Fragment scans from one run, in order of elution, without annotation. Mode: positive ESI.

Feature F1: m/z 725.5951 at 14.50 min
add_peak(84.081, 51)
add_peak(95.085, 23)
add_peak(109.101, 29)
add_peak(112.076, 31)
add_peak(129.102, 264)
add_peak(235.205, 22)
add_peak(321.290, 27)
add_peak(345.290, 149)
add_peak(346.293, 31)
add_peak(363.300, 999)
add_peak(364.303, 219)
add_peak(365.307, 23)
add_peak(385.282, 292)
add_peak(386.286, 83)

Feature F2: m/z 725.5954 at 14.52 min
add_peak(84.081, 45)
add_peak(95.085, 20)
add_peak(109.101, 28)
add_peak(112.076, 29)
add_peak(129.102, 248)
add_peak(321.290, 26)
add_peak(345.290, 153)
add_peak(346.293, 29)
add_peak(363.300, 999)
add_peak(364.303, 213)
add_peak(365.306, 21)
add_peak(385.282, 217)
add_peak(386.286, 62)

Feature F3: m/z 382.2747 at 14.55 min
add_peak(210.133, 178)
add_peak(219.138, 245)
add_peak(382.273, 999)

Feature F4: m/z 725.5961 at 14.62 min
add_peak(84.081, 73)
add_peak(95.086, 31)
add_peak(109.101, 39)
add_peak(112.076, 31)
add_peak(129.102, 320)
add_peak(235.205, 34)
add_peak(321.290, 34)
add_peak(345.290, 153)
add_peak(346.295, 35)
add_peak(361.235, 24)
add_peak(363.300, 999)
add_peak(364.303, 241)
add_peak(385.282, 238)
add_peak(386.285, 68)

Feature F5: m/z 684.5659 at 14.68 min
add_peak(385.283, 999)
add_peak(386.286, 225)
add_peak(387.298, 185)

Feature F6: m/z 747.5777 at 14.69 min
add_peak(385.282, 999)
add_peak(386.286, 186)
add_peak(387.297, 151)

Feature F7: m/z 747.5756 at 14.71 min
add_peak(385.282, 999)
add_peak(386.286, 185)
add_peak(387.297, 187)

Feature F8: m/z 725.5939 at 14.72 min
add_peak(84.081, 73)
add_peak(95.085, 24)
add_peak(109.101, 30)
add_peak(112.076, 38)
add_peak(129.102, 391)
add_peak(321.290, 31)
add_peak(345.290, 139)
add_peak(346.293, 23)
add_peak(363.300, 999)
add_peak(364.304, 171)
add_peak(365.315, 90)
add_peak(373.284, 23)
add_peak(385.284, 37)

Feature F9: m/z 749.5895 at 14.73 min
add_peak(385.282, 999)
add_peak(386.285, 254)
add_peak(387.297, 340)
add_peak(388.301, 59)

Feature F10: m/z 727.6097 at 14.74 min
add_peak(81.070, 21)
add_peak(84.080, 81)
add_peak(95.085, 28)
add_peak(109.101, 32)
add_peak(112.075, 36)
add_peak(115.087, 21)
add_peak(129.102, 539)
add_peak(130.106, 33)
add_peak(321.291, 30)
add_peak(345.290, 147)
add_peak(346.293, 40)
add_peak(363.300, 999)
add_peak(364.304, 228)
add_peak(365.315, 188)

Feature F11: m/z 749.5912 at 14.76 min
add_peak(385.282, 999)
add_peak(386.285, 239)
add_peak(387.297, 340)
add_peak(388.301, 56)

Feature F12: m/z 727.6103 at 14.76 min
add_peak(84.081, 71)
add_peak(95.085, 33)
add_peak(109.101, 36)
add_peak(112.076, 39)
add_peak(115.086, 26)
add_peak(129.102, 544)
add_peak(130.105, 30)
add_peak(321.290, 28)
add_peak(345.290, 134)
add_peak(346.293, 39)
add_peak(363.300, 999)
add_peak(364.303, 239)
add_peak(365.315, 201)
add_peak(366.318, 26)

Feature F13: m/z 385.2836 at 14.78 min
add_peak(385.282, 999)

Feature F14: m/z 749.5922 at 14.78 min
add_peak(385.282, 999)
add_peak(386.286, 243)
add_peak(387.298, 384)
add_peak(388.301, 65)

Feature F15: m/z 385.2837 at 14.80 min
add_peak(385.282, 999)

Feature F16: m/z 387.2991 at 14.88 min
add_peak(385.282, 575)
add_peak(387.297, 999)

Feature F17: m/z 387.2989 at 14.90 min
add_peak(385.282, 380)
add_peak(387.298, 999)

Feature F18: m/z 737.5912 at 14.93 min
add_peak(373.283, 999)
add_peak(374.286, 218)
add_peak(375.290, 32)
add_peak(385.283, 176)
add_peak(386.286, 47)
add_peak(387.299, 593)
add_peak(388.301, 136)

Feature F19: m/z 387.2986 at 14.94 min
add_peak(385.284, 120)
add_peak(387.298, 999)

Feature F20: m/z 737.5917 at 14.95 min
add_peak(373.283, 999)
add_peak(374.286, 201)
add_peak(375.293, 31)
add_peak(385.284, 93)
add_peak(386.285, 23)
add_peak(387.299, 587)
add_peak(388.302, 133)

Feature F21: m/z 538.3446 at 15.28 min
add_peak(130.065, 840)
add_peak(131.069, 74)
add_peak(186.128, 999)
add_peak(187.131, 125)
add_peak(254.154, 26)
add_peak(267.185, 36)
add_peak(272.165, 509)
add_peak(273.168, 91)
add_peak(283.264, 26)
add_peak(340.323, 21)
add_peak(353.222, 34)

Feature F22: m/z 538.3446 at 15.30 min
add_peak(130.065, 895)
add_peak(131.068, 64)
add_peak(186.128, 999)
add_peak(187.131, 121)
add_peak(254.155, 31)
add_peak(267.187, 33)
add_peak(272.165, 552)
add_peak(273.168, 88)
add_peak(353.224, 27)

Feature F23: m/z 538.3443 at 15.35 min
add_peak(130.065, 900)
add_peak(131.069, 80)
add_peak(186.128, 999)
add_peak(187.131, 102)
add_peak(190.032, 43)
add_peak(267.186, 47)
add_peak(272.164, 511)
add_peak(273.168, 62)

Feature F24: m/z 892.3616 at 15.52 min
add_peak(69.033, 78)
add_peak(155.070, 175)
add_peak(156.073, 22)
add_peak(173.080, 25)
add_peak(241.106, 19)
add_peak(281.100, 20)
add_peak(453.173, 24)
add_peak(889.354, 47)
add_peak(889.875, 155)
add_peak(890.384, 184)
add_peak(892.360, 999)

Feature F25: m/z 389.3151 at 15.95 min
add_peak(387.298, 210)
add_peak(389.314, 999)

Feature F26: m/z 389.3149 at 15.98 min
add_peak(387.299, 138)
add_peak(389.314, 999)

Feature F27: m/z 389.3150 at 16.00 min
add_peak(387.298, 108)
add_peak(389.314, 999)

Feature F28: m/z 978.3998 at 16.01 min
add_peak(69.033, 93)
add_peak(87.043, 15)
add_peak(155.070, 268)
add_peak(156.073, 28)
add_peak(173.081, 30)
add_peak(241.106, 42)
add_peak(259.120, 27)
add_peak(453.176, 24)
add_peak(471.184, 15)
add_peak(539.209, 14)
add_peak(975.391, 55)
add_peak(975.917, 261)
add_peak(976.419, 333)
add_peak(978.397, 999)

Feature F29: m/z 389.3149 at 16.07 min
add_peak(84.081, 96)
add_peak(95.086, 50)
add_peak(129.102, 109)
add_peak(387.298, 193)
add_peak(389.313, 999)

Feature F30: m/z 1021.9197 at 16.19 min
add_peak(69.033, 55)
add_peak(155.070, 183)
add_peak(156.073, 21)
add_peak(173.081, 19)
add_peak(241.108, 29)
add_peak(259.117, 18)
add_peak(453.175, 19)
add_peak(1018.404, 22)
add_peak(1018.934, 159)
add_peak(1019.438, 197)
add_peak(1019.939, 143)
add_peak(1021.917, 999)

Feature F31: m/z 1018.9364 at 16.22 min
add_peak(69.033, 242)
add_peak(87.044, 46)
add_peak(155.070, 999)
add_peak(156.074, 76)
add_peak(173.082, 135)
add_peak(241.107, 203)
add_peak(242.110, 38)
add_peak(259.118, 108)
add_peak(327.145, 75)
add_peak(345.154, 55)
add_peak(1016.460, 66)
add_peak(1016.964, 86)
add_peak(1018.934, 936)

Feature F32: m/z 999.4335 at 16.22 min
add_peak(69.033, 202)
add_peak(87.044, 25)
add_peak(155.070, 999)
add_peak(156.074, 96)
add_peak(173.082, 89)
add_peak(241.107, 269)
add_peak(242.111, 31)
add_peak(259.118, 128)
add_peak(327.145, 111)
add_peak(345.156, 114)
add_peak(413.180, 27)
add_peak(431.191, 67)
add_peak(517.228, 39)
add_peak(775.335, 29)

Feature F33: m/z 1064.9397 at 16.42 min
add_peak(69.034, 55)
add_peak(155.070, 226)
add_peak(156.073, 30)
add_peak(173.081, 26)
add_peak(241.107, 54)
add_peak(242.110, 9)
add_peak(259.119, 24)
add_peak(327.144, 13)
add_peak(345.155, 15)
add_peak(1061.426, 20)
add_peak(1061.955, 161)
add_peak(1062.455, 213)
add_peak(1062.956, 160)
add_peak(1064.934, 999)

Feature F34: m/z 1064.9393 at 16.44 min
add_peak(69.033, 50)
add_peak(155.070, 206)
add_peak(156.073, 26)
add_peak(173.081, 22)
add_peak(241.106, 36)
add_peak(242.111, 10)
add_peak(259.118, 15)
add_peak(327.143, 14)
add_peak(345.155, 18)
add_peak(1061.421, 17)
add_peak(1061.954, 176)
add_peak(1062.457, 222)
add_peak(1062.957, 159)
add_peak(1064.933, 999)

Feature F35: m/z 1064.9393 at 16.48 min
add_peak(69.033, 43)
add_peak(155.070, 193)
add_peak(156.075, 23)
add_peak(173.080, 28)
add_peak(241.108, 37)
add_peak(1061.953, 123)
add_peak(1062.454, 178)
add_peak(1062.956, 138)
add_peak(1064.934, 999)

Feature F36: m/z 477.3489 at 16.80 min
add_peak(130.065, 999)
add_peak(131.068, 79)
add_peak(184.113, 112)
add_peak(186.127, 830)
add_peak(187.131, 79)
add_peak(208.205, 50)
add_peak(272.164, 190)

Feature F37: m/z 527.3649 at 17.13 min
add_peak(130.065, 808)
add_peak(131.068, 82)
add_peak(184.113, 66)
add_peak(186.128, 999)
add_peak(187.131, 118)
add_peak(342.244, 81)
add_peak(527.361, 70)

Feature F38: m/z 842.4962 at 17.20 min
add_peak(121.101, 27)
add_peak(135.117, 21)
add_peak(142.027, 23)
add_peak(155.010, 131)
add_peak(219.211, 40)
add_peak(237.222, 62)
add_peak(280.263, 49)
add_peak(311.258, 999)
add_peak(312.262, 192)
add_peak(313.266, 25)
add_peak(434.267, 55)
add_peak(683.468, 26)
add_peak(842.492, 462)

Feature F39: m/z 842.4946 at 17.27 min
add_peak(95.085, 23)
add_peak(121.101, 27)
add_peak(135.117, 23)
add_peak(155.011, 117)
add_peak(219.211, 25)
add_peak(237.221, 49)
add_peak(280.264, 36)
add_peak(311.258, 999)
add_peak(312.262, 180)
add_peak(313.266, 25)
add_peak(434.265, 43)
add_peak(683.462, 38)
add_peak(842.492, 467)

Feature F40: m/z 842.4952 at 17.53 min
add_peak(95.086, 32)
add_peak(155.011, 126)
add_peak(237.223, 80)
add_peak(280.267, 42)
add_peak(311.258, 999)
add_peak(312.262, 188)
add_peak(434.265, 50)
add_peak(683.464, 50)
add_peak(842.493, 480)

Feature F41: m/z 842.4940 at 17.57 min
add_peak(97.101, 32)
add_peak(121.102, 35)
add_peak(155.010, 130)
add_peak(237.222, 42)
add_peak(280.266, 42)
add_peak(311.259, 999)
add_peak(312.263, 200)
add_peak(434.266, 50)
add_peak(842.493, 520)

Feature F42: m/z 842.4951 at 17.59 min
add_peak(83.086, 30)
add_peak(95.085, 30)
add_peak(121.102, 52)
add_peak(142.027, 36)
add_peak(155.010, 133)
add_peak(219.211, 38)
add_peak(237.221, 75)
add_peak(311.259, 999)
add_peak(312.262, 211)
add_peak(434.267, 63)
add_peak(683.463, 58)
add_peak(842.492, 513)

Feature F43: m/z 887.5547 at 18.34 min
add_peak(115.086, 37)
add_peak(130.065, 399)
add_peak(131.068, 38)
add_peak(155.010, 31)
add_peak(186.128, 999)
add_peak(187.131, 137)
add_peak(220.170, 34)
add_peak(276.197, 255)
add_peak(277.200, 42)
add_peak(311.257, 77)
add_peak(325.275, 65)
add_peak(702.432, 360)
add_peak(703.436, 112)
add_peak(887.552, 57)

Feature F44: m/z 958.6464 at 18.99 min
add_peak(215.143, 67)
add_peak(223.052, 110)
add_peak(271.206, 139)
add_peak(279.114, 203)
add_peak(280.120, 35)
add_peak(335.177, 167)
add_peak(453.123, 86)
add_peak(509.185, 312)
add_peak(510.189, 85)
add_peak(565.248, 83)
add_peak(621.309, 999)
add_peak(622.312, 347)
add_peak(623.316, 55)
add_peak(958.640, 66)

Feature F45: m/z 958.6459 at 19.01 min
add_peak(215.143, 74)
add_peak(223.052, 102)
add_peak(271.206, 140)
add_peak(279.114, 210)
add_peak(335.177, 172)
add_peak(336.180, 36)
add_peak(453.122, 94)
add_peak(509.184, 346)
add_peak(510.187, 84)
add_peak(565.248, 92)
add_peak(621.309, 999)
add_peak(622.312, 337)
add_peak(623.318, 55)
add_peak(958.642, 64)

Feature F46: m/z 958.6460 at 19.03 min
add_peak(215.143, 78)
add_peak(223.052, 97)
add_peak(271.206, 141)
add_peak(279.114, 206)
add_peak(335.177, 161)
add_peak(453.122, 89)
add_peak(509.185, 370)
add_peak(510.188, 100)
add_peak(565.246, 104)
add_peak(566.251, 35)
add_peak(621.309, 999)
add_peak(622.312, 340)
add_peak(623.315, 50)
add_peak(958.640, 61)

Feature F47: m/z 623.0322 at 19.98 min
add_peak(115.087, 592)
add_peak(331.955, 262)
add_peak(351.961, 189)
add_peak(353.953, 124)
add_peak(393.972, 429)
add_peak(413.977, 236)
add_peak(415.972, 170)
add_peak(455.988, 242)
add_peak(475.994, 352)
add_peak(477.991, 481)
add_peak(540.008, 874)
add_peak(558.017, 339)
add_peak(623.031, 999)

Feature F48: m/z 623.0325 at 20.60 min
add_peak(115.088, 173)
add_peak(125.991, 150)
add_peak(331.954, 296)
add_peak(393.969, 416)
add_peak(413.978, 243)
add_peak(455.987, 282)
add_peak(475.994, 290)
add_peak(477.990, 376)
add_peak(540.007, 765)
add_peak(558.016, 216)
add_peak(623.033, 999)

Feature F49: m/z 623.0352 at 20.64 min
add_peak(331.956, 233)
add_peak(351.960, 179)
add_peak(393.972, 355)
add_peak(413.977, 258)
add_peak(415.971, 270)
add_peak(455.988, 342)
add_peak(475.996, 262)
add_peak(477.987, 375)
add_peak(540.005, 753)
add_peak(558.016, 321)
add_peak(623.032, 999)

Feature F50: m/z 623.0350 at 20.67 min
add_peak(115.087, 254)
add_peak(331.956, 262)
add_peak(393.970, 546)
add_peak(413.978, 296)
add_peak(415.972, 226)
add_peak(455.986, 234)
add_peak(475.993, 308)
add_peak(477.988, 354)
add_peak(540.006, 727)
add_peak(558.018, 267)
add_peak(623.031, 999)

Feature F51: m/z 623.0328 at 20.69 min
add_peak(125.991, 209)
add_peak(393.972, 397)
add_peak(413.977, 342)
add_peak(415.973, 252)
add_peak(455.987, 332)
add_peak(475.995, 431)
add_peak(477.991, 462)
add_peak(540.006, 837)
add_peak(558.018, 279)
add_peak(623.031, 999)

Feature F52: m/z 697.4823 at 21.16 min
add_peak(115.087, 55)
add_peak(131.081, 64)
add_peak(697.478, 999)

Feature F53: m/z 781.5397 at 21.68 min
add_peak(115.086, 127)
add_peak(148.003, 46)
add_peak(197.081, 109)
add_peak(437.230, 102)
add_peak(779.522, 124)
add_peak(781.538, 999)

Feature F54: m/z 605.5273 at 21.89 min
add_peak(70.065, 160)
add_peak(115.087, 999)
add_peak(116.071, 49)
add_peak(605.525, 274)

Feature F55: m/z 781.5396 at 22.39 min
add_peak(115.087, 15)
add_peak(260.175, 19)
add_peak(781.536, 999)

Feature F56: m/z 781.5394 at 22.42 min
add_peak(115.087, 19)
add_peak(201.125, 13)
add_peak(781.536, 999)

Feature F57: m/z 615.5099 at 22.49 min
add_peak(115.087, 68)
add_peak(345.248, 42)
add_peak(359.267, 459)
add_peak(360.268, 85)
add_peak(373.282, 246)
add_peak(374.284, 50)
add_peak(615.505, 999)

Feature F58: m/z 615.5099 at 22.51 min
add_peak(115.086, 70)
add_peak(345.252, 49)
add_peak(359.267, 534)
add_peak(360.270, 81)
add_peak(373.282, 230)
add_peak(615.505, 999)

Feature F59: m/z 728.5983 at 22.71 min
add_peak(81.070, 30)
add_peak(95.085, 27)
add_peak(109.102, 22)
add_peak(153.078, 24)
add_peak(168.102, 25)
add_peak(181.074, 22)
add_peak(184.097, 29)
add_peak(196.097, 999)
add_peak(197.081, 108)
add_peak(197.100, 101)
add_peak(728.592, 57)

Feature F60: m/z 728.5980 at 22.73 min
add_peak(81.070, 31)
add_peak(95.086, 31)
add_peak(109.101, 26)
add_peak(121.101, 21)
add_peak(153.078, 26)
add_peak(168.101, 26)
add_peak(181.074, 23)
add_peak(184.096, 26)
add_peak(195.089, 21)
add_peak(196.096, 999)
add_peak(197.081, 127)
add_peak(197.099, 102)
add_peak(728.591, 63)

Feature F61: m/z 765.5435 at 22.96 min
add_peak(95.084, 40)
add_peak(115.086, 122)
add_peak(765.541, 999)

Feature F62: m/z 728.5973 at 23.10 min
add_peak(81.070, 43)
add_peak(95.085, 37)
add_peak(109.101, 35)
add_peak(121.101, 24)
add_peak(123.117, 26)
add_peak(149.133, 34)
add_peak(168.103, 25)
add_peak(181.076, 25)
add_peak(184.096, 31)
add_peak(196.097, 999)
add_peak(197.081, 248)
add_peak(197.099, 135)
add_peak(198.085, 30)
add_peak(728.590, 77)

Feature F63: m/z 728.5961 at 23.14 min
add_peak(81.070, 49)
add_peak(95.086, 52)
add_peak(109.101, 39)
add_peak(115.086, 41)
add_peak(121.101, 25)
add_peak(135.117, 25)
add_peak(149.132, 30)
add_peak(181.074, 31)
add_peak(184.097, 27)
add_peak(196.097, 999)
add_peak(197.081, 260)
add_peak(197.098, 119)
add_peak(198.084, 31)
add_peak(728.593, 58)

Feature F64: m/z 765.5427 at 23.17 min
add_peak(101.071, 47)
add_peak(115.087, 95)
add_peak(765.542, 999)

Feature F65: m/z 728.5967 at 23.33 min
add_peak(181.074, 34)
add_peak(196.096, 999)
add_peak(197.081, 54)
add_peak(197.100, 104)
add_peak(236.127, 22)
add_peak(728.594, 120)

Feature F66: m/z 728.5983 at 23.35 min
add_peak(81.070, 23)
add_peak(181.073, 28)
add_peak(196.097, 999)
add_peak(197.100, 103)
add_peak(236.128, 24)
add_peak(728.594, 124)

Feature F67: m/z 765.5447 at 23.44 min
add_peak(101.070, 65)
add_peak(115.087, 85)
add_peak(234.113, 39)
add_peak(765.542, 999)

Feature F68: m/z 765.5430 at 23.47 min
add_peak(101.071, 56)
add_peak(115.087, 148)
add_peak(234.112, 55)
add_peak(765.540, 999)

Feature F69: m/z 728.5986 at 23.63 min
add_peak(81.070, 23)
add_peak(115.087, 51)
add_peak(181.074, 35)
add_peak(196.097, 999)
add_peak(197.100, 106)
add_peak(236.129, 45)
add_peak(728.597, 116)

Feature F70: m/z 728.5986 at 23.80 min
add_peak(81.070, 33)
add_peak(95.086, 31)
add_peak(115.086, 158)
add_peak(181.073, 23)
add_peak(196.096, 999)
add_peak(197.100, 79)
add_peak(236.128, 34)
add_peak(589.517, 48)
add_peak(728.595, 157)

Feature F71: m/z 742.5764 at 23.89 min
add_peak(70.064, 96)
add_peak(115.086, 999)
add_peak(116.088, 64)
add_peak(141.066, 43)
add_peak(742.572, 426)

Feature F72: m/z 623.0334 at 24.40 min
add_peak(125.991, 101)
add_peak(269.937, 167)
add_peak(289.943, 246)
add_peak(331.954, 239)
add_peak(351.960, 169)
add_peak(393.971, 388)
add_peak(413.978, 204)
add_peak(415.972, 193)
add_peak(455.986, 268)
add_peak(475.993, 273)
add_peak(477.988, 307)
add_peak(540.005, 709)
add_peak(623.032, 999)

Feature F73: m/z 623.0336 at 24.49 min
add_peak(125.991, 160)
add_peak(269.938, 132)
add_peak(289.944, 153)
add_peak(291.940, 136)
add_peak(331.952, 311)
add_peak(351.959, 185)
add_peak(393.972, 397)
add_peak(413.978, 236)
add_peak(455.990, 306)
add_peak(475.994, 312)
add_peak(477.991, 364)
add_peak(540.005, 784)
add_peak(558.018, 245)
add_peak(623.031, 999)

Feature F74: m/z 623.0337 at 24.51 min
add_peak(125.991, 141)
add_peak(289.942, 293)
add_peak(331.954, 276)
add_peak(351.961, 224)
add_peak(393.970, 444)
add_peak(413.978, 314)
add_peak(415.972, 230)
add_peak(455.988, 249)
add_peak(475.994, 422)
add_peak(477.988, 466)
add_peak(540.006, 846)
add_peak(558.018, 309)
add_peak(623.030, 999)

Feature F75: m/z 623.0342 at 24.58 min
add_peak(125.992, 120)
add_peak(289.943, 168)
add_peak(290.927, 122)
add_peak(331.954, 260)
add_peak(373.962, 125)
add_peak(393.972, 316)
add_peak(413.977, 265)
add_peak(415.973, 257)
add_peak(455.989, 252)
add_peak(475.993, 333)
add_peak(477.990, 363)
add_peak(540.007, 811)
add_peak(558.014, 287)
add_peak(623.031, 999)

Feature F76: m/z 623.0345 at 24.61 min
add_peak(125.991, 111)
add_peak(290.927, 109)
add_peak(331.953, 185)
add_peak(351.961, 124)
add_peak(393.970, 319)
add_peak(413.980, 163)
add_peak(415.975, 213)
add_peak(455.988, 247)
add_peak(475.993, 255)
add_peak(477.989, 317)
add_peak(540.006, 640)
add_peak(558.018, 279)
add_peak(623.031, 999)

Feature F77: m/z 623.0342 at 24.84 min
add_peak(331.954, 272)
add_peak(351.959, 180)
add_peak(393.970, 377)
add_peak(413.978, 320)
add_peak(415.972, 231)
add_peak(455.987, 291)
add_peak(475.995, 348)
add_peak(477.991, 339)
add_peak(540.007, 802)
add_peak(558.018, 300)
add_peak(623.034, 999)

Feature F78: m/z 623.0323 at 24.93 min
add_peak(269.937, 110)
add_peak(289.942, 158)
add_peak(291.937, 132)
add_peak(331.957, 227)
add_peak(351.959, 173)
add_peak(393.972, 378)
add_peak(413.975, 276)
add_peak(455.988, 243)
add_peak(475.995, 308)
add_peak(477.989, 386)
add_peak(540.007, 773)
add_peak(558.019, 255)
add_peak(623.031, 999)

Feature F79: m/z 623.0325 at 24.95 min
add_peak(125.991, 134)
add_peak(289.944, 184)
add_peak(331.956, 287)
add_peak(351.961, 225)
add_peak(393.972, 404)
add_peak(413.977, 287)
add_peak(415.972, 204)
add_peak(455.988, 280)
add_peak(475.996, 410)
add_peak(477.990, 491)
add_peak(540.008, 802)
add_peak(558.017, 338)
add_peak(623.033, 999)

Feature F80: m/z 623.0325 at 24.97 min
add_peak(269.939, 146)
add_peak(289.942, 152)
add_peak(291.938, 159)
add_peak(331.954, 295)
add_peak(351.961, 165)
add_peak(393.971, 348)
add_peak(413.974, 236)
add_peak(415.974, 161)
add_peak(455.990, 250)
add_peak(475.995, 270)
add_peak(477.988, 360)
add_peak(540.006, 805)
add_peak(558.018, 329)
add_peak(623.032, 999)

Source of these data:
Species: Vibrio coralliilyticus
Instrument: impact II
Sample: extract: dried (lyophilized) material; material: bacterial culture from coral isolate
